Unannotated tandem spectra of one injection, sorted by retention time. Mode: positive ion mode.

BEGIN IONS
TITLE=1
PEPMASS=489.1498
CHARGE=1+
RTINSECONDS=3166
59.923 6
88.050 7
91.072 7
104.956 100
123.142 41
166.996 20
202.138 16
225.156 11
235.254 10
293.115 7
307.082 8
319.309 7
328.407 7
331.167 17
342.071 13
344.015 12
345.335 6
377.155 14
388.813 6
393.137 10
399.181 7
400.750 12
411.144 66
414.199 6
419.063 41
429.017 24
433.353 18
471.139 12
END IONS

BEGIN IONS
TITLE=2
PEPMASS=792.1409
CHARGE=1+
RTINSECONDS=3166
100.957 6
102.117 100
111.035 9
121.933 13
184.169 49
314.264 43
315.106 19
383.832 13
386.312 12
399.946 8
422.925 11
428.911 16
438.744 12
442.960 8
468.832 10
473.796 7
479.816 10
498.002 10
506.816 11
519.265 6
531.421 10
548.978 38
645.286 10
651.339 9
704.108 16
774.239 10
775.072 15
775.579 12
END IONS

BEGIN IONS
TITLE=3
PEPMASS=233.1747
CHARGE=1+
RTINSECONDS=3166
54.999 30
57.008 100
58.961 23
67.006 21
68.924 34
81.026 28
84.922 14
93.056 31
95.124 25
101.053 17
106.965 18
109.141 17
119.077 17
120.976 14
125.079 15
131.166 32
135.015 24
148.169 14
149.020 16
159.027 27
160.986 18
163.125 17
172.909 17
177.003 53
187.009 19
191.083 35
205.233 16
215.157 25
END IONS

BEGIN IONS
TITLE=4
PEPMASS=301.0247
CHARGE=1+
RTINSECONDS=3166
54.985 22
57.068 29
69.058 32
83.019 32
88.107 14
95.061 17
99.067 26
105.070 20
107.121 31
113.078 23
132.957 45
161.005 24
172.995 52
199.070 31
205.155 20
211.176 18
214.978 14
217.180 24
219.079 19
227.116 34
229.035 16
237.118 14
241.037 16
245.259 15
255.106 100
257.142 15
283.115 51
283.741 22
END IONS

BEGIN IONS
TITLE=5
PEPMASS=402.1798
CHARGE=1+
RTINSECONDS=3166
72.945 15
73.903 6
91.067 13
92.059 6
99.010 85
100.043 27
128.919 9
148.944 30
150.006 15
156.963 8
167.006 15
167.948 19
171.132 14
185.171 11
221.028 44
222.049 53
225.057 85
226.061 100
226.877 13
228.060 6
239.026 37
240.007 73
295.090 16
296.059 90
299.117 17
299.991 21
300.296 17
314.031 21
END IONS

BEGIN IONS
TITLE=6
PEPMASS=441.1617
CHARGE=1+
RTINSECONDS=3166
54.924 2
56.962 3
59.957 3
81.029 2
83.059 3
85.024 2
88.111 6
99.035 100
102.052 13
123.092 3
135.107 4
227.005 3
295.237 2
351.951 21
352.367 24
354.438 6
356.427 6
356.876 11
358.267 2
370.817 19
414.719 2
423.156 6
END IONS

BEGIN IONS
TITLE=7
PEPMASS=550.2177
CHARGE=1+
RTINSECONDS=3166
166.996 3
221.058 5
221.796 3
222.194 2
223.044 9
223.969 2
225.046 4
227.143 5
239.031 10
240.065 7
241.080 5
242.150 4
297.136 3
298.206 2
299.125 2
299.978 4
301.124 4
302.024 3
356.197 5
356.867 29
370.932 3
372.010 5
383.700 7
384.779 100
426.778 77
468.801 38
469.464 4
510.928 13
END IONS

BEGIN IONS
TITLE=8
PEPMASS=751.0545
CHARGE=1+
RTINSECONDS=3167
88.098 100
89.089 12
102.121 17
132.985 3
134.878 4
161.997 3
286.728 4
371.817 3
381.909 3
386.119 5
430.289 4
455.856 5
460.348 3
485.211 4
498.097 3
531.845 3
538.224 4
542.580 4
553.000 4
586.009 3
611.671 3
621.801 7
622.615 3
630.777 5
696.634 3
732.713 3
733.167 6
733.904 3
END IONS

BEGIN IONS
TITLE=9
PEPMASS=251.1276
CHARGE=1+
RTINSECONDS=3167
57.014 48
68.996 6
77.071 8
80.979 12
92.956 5
95.100 38
98.950 79
105.111 10
109.026 5
111.112 8
117.130 13
120.021 33
121.000 9
123.161 6
145.118 7
147.021 5
148.969 100
152.991 17
163.108 11
167.140 5
174.868 5
177.006 5
191.141 13
195.218 10
205.066 8
215.148 6
233.036 46
241.021 6
END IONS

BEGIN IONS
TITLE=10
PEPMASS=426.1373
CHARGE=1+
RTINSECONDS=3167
56.967 9
71.002 13
81.009 3
97.110 2
121.141 12
139.047 25
149.075 3
167.083 2
185.081 25
203.111 100
356.799 9
384.835 2
END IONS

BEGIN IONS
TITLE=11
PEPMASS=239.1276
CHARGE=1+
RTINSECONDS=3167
44.948 25
54.904 6
57.030 17
58.938 8
67.083 4
69.058 10
71.023 9
72.949 24
80.949 6
89.110 28
91.031 43
97.126 6
102.110 100
105.125 18
109.004 9
119.124 11
123.045 9
133.138 11
137.039 9
153.054 4
155.074 4
160.947 6
163.093 4
165.024 5
183.076 6
193.022 4
197.221 6
221.112 81
END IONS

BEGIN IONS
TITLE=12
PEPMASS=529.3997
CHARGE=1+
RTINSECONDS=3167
102.065 100
103.136 21
104.105 23
145.001 2
184.071 36
501.298 2
511.236 5
END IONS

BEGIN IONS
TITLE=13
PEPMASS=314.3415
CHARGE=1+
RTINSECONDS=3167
54.891 20
56.958 4
70.994 3
81.034 24
91.065 100
92.035 62
99.091 8
149.086 37
150.046 28
152.972 3
225.065 58
226.029 4
END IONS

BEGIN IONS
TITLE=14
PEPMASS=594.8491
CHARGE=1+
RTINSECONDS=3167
70.979 30
73.099 23
300.231 19
355.068 51
384.418 37
385.890 21
386.694 38
399.824 34
400.473 52
400.778 52
401.228 25
425.012 21
426.420 31
426.727 39
428.702 68
429.112 54
442.760 100
457.730 26
466.913 26
470.794 65
482.974 20
484.734 40
485.532 40
499.021 46
499.968 23
512.887 45
547.864 36
549.478 20
END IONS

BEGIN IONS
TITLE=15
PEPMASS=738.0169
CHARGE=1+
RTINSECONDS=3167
74.048 9
102.072 100
357.318 5
384.786 13
385.823 4
427.118 4
427.516 5
427.938 6
443.823 3
468.869 6
469.911 15
484.650 8
485.010 8
510.882 7
511.892 9
512.245 6
526.809 13
527.214 6
528.206 4
548.084 3
553.950 22
568.010 6
585.863 9
586.448 3
616.911 3
620.927 7
623.167 3
659.907 6
END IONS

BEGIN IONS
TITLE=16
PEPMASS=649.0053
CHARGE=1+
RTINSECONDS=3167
102.083 20
356.103 24
371.678 88
380.850 44
382.956 33
398.664 50
399.045 31
422.833 40
438.729 22
441.098 35
455.799 53
465.081 48
479.909 36
482.962 64
497.987 31
506.819 58
511.095 25
511.875 26
521.970 39
526.755 18
538.735 39
548.890 100
549.251 19
562.483 19
580.909 51
585.779 19
589.062 19
607.421 26
END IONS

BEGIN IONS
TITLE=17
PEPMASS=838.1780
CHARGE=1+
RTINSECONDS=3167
102.035 100
102.997 8
147.918 11
213.097 18
277.144 9
344.959 11
384.848 11
386.848 8
400.728 8
433.292 18
459.486 9
470.776 11
484.887 8
500.351 8
504.696 8
526.971 8
527.912 26
546.122 7
554.771 29
555.097 13
556.355 14
559.765 15
587.181 14
630.006 11
650.139 9
693.770 28
734.199 17
827.694 7
END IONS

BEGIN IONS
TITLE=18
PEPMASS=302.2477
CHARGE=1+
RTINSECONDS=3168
56.972 10
69.046 5
73.944 2
81.043 3
85.107 7
93.102 7
95.130 3
97.105 2
98.987 100
102.136 5
105.021 5
109.132 5
121.056 2
125.091 3
136.964 2
141.062 8
145.089 2
150.957 2
160.977 2
163.072 11
173.057 2
181.960 2
213.013 10
283.960 3
END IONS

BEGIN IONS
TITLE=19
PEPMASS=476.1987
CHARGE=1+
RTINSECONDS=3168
72.988 25
88.083 100
89.009 36
101.874 33
141.890 39
167.140 46
221.041 36
222.008 42
223.088 72
223.848 32
224.186 33
224.981 56
226.006 47
227.039 93
228.054 32
239.060 37
239.926 50
241.026 84
242.117 30
281.986 25
296.131 52
298.017 31
298.363 25
300.251 38
301.112 46
302.206 76
356.079 35
372.062 76
END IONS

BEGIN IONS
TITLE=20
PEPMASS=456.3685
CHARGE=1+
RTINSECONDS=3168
74.026 73
83.035 30
87.991 100
100.962 17
103.032 32
121.095 17
132.933 15
142.182 17
175.049 14
177.072 13
214.155 12
217.111 25
231.248 20
236.071 11
243.138 22
255.164 18
266.874 13
281.239 14
296.242 30
314.252 13
353.196 15
364.107 11
383.393 22
401.387 20
410.075 11
414.420 11
438.535 24
439.454 20
END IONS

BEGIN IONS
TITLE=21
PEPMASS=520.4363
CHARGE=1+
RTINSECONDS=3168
73.930 3
88.092 23
102.135 100
104.108 8
135.875 2
149.036 3
158.946 2
177.163 3
184.080 18
225.045 3
264.145 5
299.138 4
345.878 3
355.096 3
381.232 4
407.305 2
443.287 2
457.243 2
462.244 2
502.285 3
502.739 3
END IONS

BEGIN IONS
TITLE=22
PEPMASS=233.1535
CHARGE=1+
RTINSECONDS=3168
55.056 12
56.994 47
59.045 16
68.967 24
81.099 9
83.005 7
85.040 7
91.077 10
93.091 8
94.972 16
105.061 11
107.097 11
109.000 14
110.993 8
119.144 10
131.068 8
135.027 22
149.037 10
159.126 17
162.924 10
173.083 9
177.025 31
177.992 13
186.806 7
190.987 12
205.132 9
214.915 13
233.155 100
END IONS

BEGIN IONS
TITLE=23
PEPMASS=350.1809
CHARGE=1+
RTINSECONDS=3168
71.012 21
74.107 67
88.080 56
89.019 23
99.053 28
103.121 21
105.081 14
109.134 12
112.929 22
128.087 11
132.937 35
146.986 24
148.053 25
161.209 20
164.024 40
171.000 18
203.191 14
206.236 52
213.970 12
215.871 12
228.767 17
252.124 51
294.059 100
297.203 11
305.833 11
308.104 11
332.395 16
333.151 13
END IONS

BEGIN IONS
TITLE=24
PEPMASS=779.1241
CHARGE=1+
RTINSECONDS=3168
88.109 100
283.867 14
351.298 12
408.313 12
424.910 16
428.949 23
429.772 18
430.469 13
440.728 11
467.471 11
471.758 31
472.208 18
486.702 21
498.022 13
507.213 20
514.032 24
517.891 18
545.897 30
549.702 37
550.064 17
554.921 15
581.781 18
582.103 11
595.025 29
608.867 17
627.694 15
718.907 22
736.986 11
END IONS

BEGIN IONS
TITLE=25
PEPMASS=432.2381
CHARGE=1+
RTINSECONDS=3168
69.054 4
73.012 5
73.929 6
74.913 6
99.014 5
101.096 4
102.134 5
107.097 10
118.051 5
119.110 100
123.030 5
128.969 4
132.978 6
135.060 43
148.869 4
166.916 4
176.934 4
209.902 5
233.940 4
247.906 6
281.196 4
313.149 5
346.104 5
355.131 5
361.018 10
362.027 16
368.336 5
413.994 6
END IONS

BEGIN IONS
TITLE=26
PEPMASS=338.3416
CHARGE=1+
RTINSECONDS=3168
58.968 36
67.025 38
68.941 47
71.026 39
83.069 75
85.047 39
88.047 52
93.026 37
97.042 46
100.997 56
102.097 84
111.101 39
125.049 37
128.058 46
136.964 74
149.004 45
153.021 76
165.013 75
193.047 58
209.184 31
210.130 99
212.953 38
227.241 72
248.889 45
249.255 100
277.216 31
284.163 49
322.277 44
END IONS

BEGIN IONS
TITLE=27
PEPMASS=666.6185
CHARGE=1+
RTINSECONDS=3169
69.048 2
81.098 2
83.048 2
95.107 7
109.100 3
135.065 7
147.023 12
149.156 3
161.126 12
175.091 5
189.126 3
203.046 4
215.144 2
219.213 4
233.071 2
243.184 3
247.266 2
259.236 3
369.361 100
458.909 3
542.760 6
END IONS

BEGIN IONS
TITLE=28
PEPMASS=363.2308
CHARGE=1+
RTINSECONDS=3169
56.988 22
71.043 3
102.115 100
103.108 2
121.101 2
148.965 37
251.022 6
345.274 2
END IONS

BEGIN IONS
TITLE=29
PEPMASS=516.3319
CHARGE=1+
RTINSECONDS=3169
102.056 100
119.005 10
144.154 2
232.877 3
281.153 3
298.995 2
327.258 6
355.361 22
362.309 3
384.718 2
398.206 5
421.980 5
456.331 2
479.458 3
484.151 3
498.489 4
END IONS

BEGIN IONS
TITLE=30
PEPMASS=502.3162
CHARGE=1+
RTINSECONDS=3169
74.012 42
85.893 18
88.962 30
99.974 12
118.161 11
119.057 22
132.891 12
144.999 10
163.012 12
165.026 27
182.212 11
184.043 18
201.919 10
226.155 12
269.110 19
284.090 10
290.993 15
308.324 100
327.100 10
359.361 20
361.193 12
382.340 13
389.254 13
405.669 11
418.253 10
443.230 15
459.828 18
484.173 13
END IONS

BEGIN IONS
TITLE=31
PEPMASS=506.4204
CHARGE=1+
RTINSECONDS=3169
56.899 22
69.017 35
74.104 22
102.062 100
121.029 21
122.944 13
136.163 21
151.117 20
186.111 14
193.138 16
202.146 27
250.952 17
296.971 28
298.866 22
301.043 16
302.336 16
336.079 41
359.987 16
366.944 20
375.228 19
407.285 17
417.982 24
418.420 31
426.306 18
435.315 14
453.171 13
485.187 12
488.286 24
END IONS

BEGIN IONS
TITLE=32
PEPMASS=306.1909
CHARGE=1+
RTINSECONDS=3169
54.895 9
56.903 9
70.906 3
72.979 14
97.873 2
99.049 100
110.992 6
112.978 11
121.086 4
129.079 4
137.906 3
160.103 2
162.976 5
165.083 4
175.960 4
178.115 4
180.092 3
185.065 3
200.978 6
203.951 7
216.081 3
246.010 8
253.076 4
260.115 3
263.761 6
264.138 6
270.939 6
288.075 7
END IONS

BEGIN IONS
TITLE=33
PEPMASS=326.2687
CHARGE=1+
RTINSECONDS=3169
54.982 4
57.002 21
58.898 66
71.099 20
83.072 3
85.073 13
87.050 7
88.037 18
94.887 3
99.086 5
102.036 5
117.045 14
121.012 12
129.856 3
135.066 4
164.931 4
175.012 5
183.080 13
234.907 3
241.950 100
245.187 6
253.074 3
267.755 3
281.193 5
283.959 10
284.329 4
291.249 4
309.103 3
END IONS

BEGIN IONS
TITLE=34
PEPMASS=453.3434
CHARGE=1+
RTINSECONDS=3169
56.961 4
81.082 4
89.121 9
95.070 9
100.099 11
102.096 52
133.132 4
146.144 4
149.093 6
161.018 4
208.840 10
209.203 12
210.141 14
226.148 19
228.047 5
240.000 5
305.966 5
306.875 4
326.144 4
336.331 6
337.279 4
363.346 5
377.702 4
383.764 5
409.272 5
411.327 6
435.286 100
435.851 8
END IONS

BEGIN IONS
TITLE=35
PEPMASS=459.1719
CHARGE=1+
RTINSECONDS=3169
57.005 8
73.032 25
88.052 17
90.992 39
148.966 73
150.057 34
158.943 28
167.002 74
168.026 44
169.910 9
221.184 54
222.068 35
224.998 100
225.955 87
227.106 14
228.111 11
238.869 87
239.301 44
240.084 76
281.069 13
282.051 11
295.306 14
296.081 35
298.950 57
300.089 85
355.917 14
370.218 8
383.286 15
END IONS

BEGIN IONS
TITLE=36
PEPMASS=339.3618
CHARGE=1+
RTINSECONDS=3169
57.025 100
66.972 26
69.048 84
69.966 18
71.042 57
72.015 26
73.090 18
81.042 47
82.011 25
84.023 22
86.083 20
95.073 48
97.036 94
98.078 53
109.093 38
110.082 18
111.083 68
114.070 25
121.038 26
123.154 18
125.084 18
135.051 33
136.128 22
138.930 18
283.158 24
304.267 62
321.224 29
322.353 55
END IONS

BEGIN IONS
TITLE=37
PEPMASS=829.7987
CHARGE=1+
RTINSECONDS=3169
83.103 5
85.039 5
94.991 5
101.941 3
104.901 3
125.080 5
149.046 5
184.005 48
185.144 6
225.133 9
245.872 5
319.238 3
495.902 4
522.981 3
523.417 55
523.829 17
557.819 3
564.328 3
570.562 100
571.169 4
591.262 3
593.307 3
611.603 4
618.341 5
646.423 9
667.970 3
770.502 8
811.332 3
END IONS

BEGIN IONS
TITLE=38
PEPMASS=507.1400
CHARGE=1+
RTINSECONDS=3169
74.054 8
82.970 4
102.111 21
112.962 6
120.111 5
122.989 95
124.097 34
133.137 4
297.297 4
307.343 5
340.966 4
353.657 29
354.096 7
366.234 6
367.916 4
371.367 5
373.245 5
381.875 100
394.341 5
395.939 7
409.095 4
411.926 10
421.916 4
423.717 16
465.543 8
465.870 4
490.084 4
490.424 8
END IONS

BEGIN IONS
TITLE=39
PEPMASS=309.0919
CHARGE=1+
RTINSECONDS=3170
56.943 11
58.968 100
81.031 3
97.076 3
109.115 4
117.045 6
122.992 29
137.090 2
192.996 2
207.039 2
212.993 2
220.950 3
249.142 3
267.127 2
END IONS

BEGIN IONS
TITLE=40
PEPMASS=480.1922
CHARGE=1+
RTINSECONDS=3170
72.915 30
142.057 57
143.048 60
149.147 49
150.929 34
168.990 80
224.150 56
224.909 58
226.913 51
228.959 35
238.960 87
241.112 72
283.211 27
296.953 76
299.138 100
299.739 35
301.220 35
301.781 33
336.706 33
339.344 41
354.325 28
355.096 43
359.046 33
368.066 54
371.095 31
395.713 95
421.372 29
437.937 33
END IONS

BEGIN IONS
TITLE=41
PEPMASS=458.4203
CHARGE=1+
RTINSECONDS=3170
88.014 100
88.996 5
102.130 37
102.999 5
106.934 6
127.055 26
139.120 6
153.143 8
177.201 7
181.086 8
185.006 5
203.026 13
304.159 5
308.167 26
315.063 8
349.875 7
356.733 6
359.088 8
361.016 18
365.868 6
386.080 6
388.784 8
405.326 6
412.359 6
416.142 5
416.997 5
430.400 9
441.525 12
END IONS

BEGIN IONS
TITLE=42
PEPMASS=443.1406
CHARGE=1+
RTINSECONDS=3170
57.002 6
71.060 11
121.136 4
139.178 13
149.043 3
167.135 2
185.143 22
203.147 100
221.124 3
222.062 2
239.041 4
240.014 3
299.989 2
315.343 3
373.773 3
END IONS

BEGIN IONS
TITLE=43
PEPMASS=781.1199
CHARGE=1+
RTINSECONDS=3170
87.975 100
89.077 8
184.029 20
185.065 10
275.305 5
306.066 6
410.050 6
425.749 9
427.721 5
440.660 7
467.049 5
467.504 5
467.899 13
471.793 11
498.751 7
509.842 20
523.681 5
524.819 15
525.181 7
551.963 74
554.698 5
556.647 6
582.763 8
583.852 14
584.210 17
591.701 7
598.570 19
722.247 9
END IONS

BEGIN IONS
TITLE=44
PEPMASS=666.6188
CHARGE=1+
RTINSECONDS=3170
81.025 3
109.103 5
125.150 2
133.134 4
134.907 4
146.959 5
148.976 4
161.144 7
163.036 2
175.063 2
189.030 4
202.043 5
205.133 5
206.106 3
245.161 4
259.267 3
285.220 2
369.342 100
370.402 21
371.289 11
371.800 3
400.680 3
475.110 3
517.899 2
570.502 3
634.998 2
END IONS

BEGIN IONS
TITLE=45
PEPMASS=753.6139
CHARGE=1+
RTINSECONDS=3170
86.002 3
183.980 100
185.056 23
185.982 11
440.828 2
570.604 2
END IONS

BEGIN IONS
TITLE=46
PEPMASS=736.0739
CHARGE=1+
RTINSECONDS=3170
74.039 7
88.068 35
102.103 100
355.742 5
383.727 7
398.763 3
425.664 6
426.282 3
428.049 3
440.676 4
467.936 10
468.700 3
482.514 4
482.909 7
483.960 3
509.854 9
510.211 4
513.793 4
523.888 3
524.796 10
551.035 3
551.509 3
551.910 28
553.003 6
565.857 4
619.060 3
620.963 4
657.818 5
END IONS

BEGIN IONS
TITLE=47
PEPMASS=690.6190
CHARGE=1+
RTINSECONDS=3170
102.054 11
119.141 7
121.062 11
132.874 7
147.126 7
160.956 18
184.134 27
185.057 6
203.105 6
219.124 5
247.075 7
257.142 7
351.382 5
369.390 100
396.077 7
426.326 4
459.020 6
464.948 8
506.991 11
511.976 5
516.696 4
539.138 5
548.675 6
549.181 8
554.807 4
570.590 6
592.557 6
665.651 4
END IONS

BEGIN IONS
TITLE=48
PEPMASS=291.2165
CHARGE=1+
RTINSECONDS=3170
55.050 5
56.943 24
68.996 8
81.093 6
82.903 9
88.065 6
95.043 10
97.123 7
104.945 7
121.061 100
123.023 17
133.174 7
135.013 8
149.074 13
151.910 4
160.949 10
161.921 5
188.832 5
193.112 5
196.974 32
200.776 5
202.800 5
203.124 6
213.078 31
227.190 7
244.893 6
249.089 6
272.931 4
END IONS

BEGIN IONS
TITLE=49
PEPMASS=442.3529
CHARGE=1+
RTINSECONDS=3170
57.063 6
58.920 24
59.974 7
74.048 4
88.084 100
88.973 4
97.092 5
99.003 35
100.066 13
117.097 10
130.113 5
175.103 4
177.097 4
201.120 3
221.805 3
261.155 4
301.014 3
313.159 4
334.057 4
352.078 4
353.133 28
357.035 14
369.316 5
373.090 3
386.159 3
386.781 4
409.729 3
425.312 3
END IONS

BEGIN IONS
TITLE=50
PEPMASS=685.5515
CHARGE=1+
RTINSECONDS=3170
72.901 17
184.156 5
221.941 4
225.194 18
225.882 5
238.896 6
240.251 6
284.948 3
299.285 10
326.069 4
328.915 4
340.837 7
355.092 6
355.807 4
356.185 9
358.661 12
359.159 14
359.906 14
428.809 11
429.121 15
430.071 14
452.695 5
490.234 3
496.662 3
537.523 4
570.615 100
582.005 8
667.573 4
END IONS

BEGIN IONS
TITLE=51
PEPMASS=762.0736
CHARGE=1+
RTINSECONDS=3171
88.083 91
100.041 14
103.086 17
184.043 100
185.017 29
186.198 13
197.242 13
241.023 14
286.835 16
298.984 14
300.877 43
301.878 15
303.049 17
357.113 26
358.113 18
359.010 25
360.978 38
362.967 13
428.820 38
439.671 13
469.348 27
555.604 14
568.178 26
578.633 20
611.889 25
619.184 22
657.296 15
702.388 16
END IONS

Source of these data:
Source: Homo sapiens
MS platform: Orbitrap Eclipse
Study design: Lipidomics of NIST SRM 1950 reference plasma was used to test a capillary LC/nanoelectrospray method on an Orbitrap Tribrid instrument. MS/MS acquisition in the Orbitrap analyzer was compared with acquisition in the quadrupole linear ion trap (QLT), each in triplicate.
Method: MS/MS in quadrupole linear ion trap
Material: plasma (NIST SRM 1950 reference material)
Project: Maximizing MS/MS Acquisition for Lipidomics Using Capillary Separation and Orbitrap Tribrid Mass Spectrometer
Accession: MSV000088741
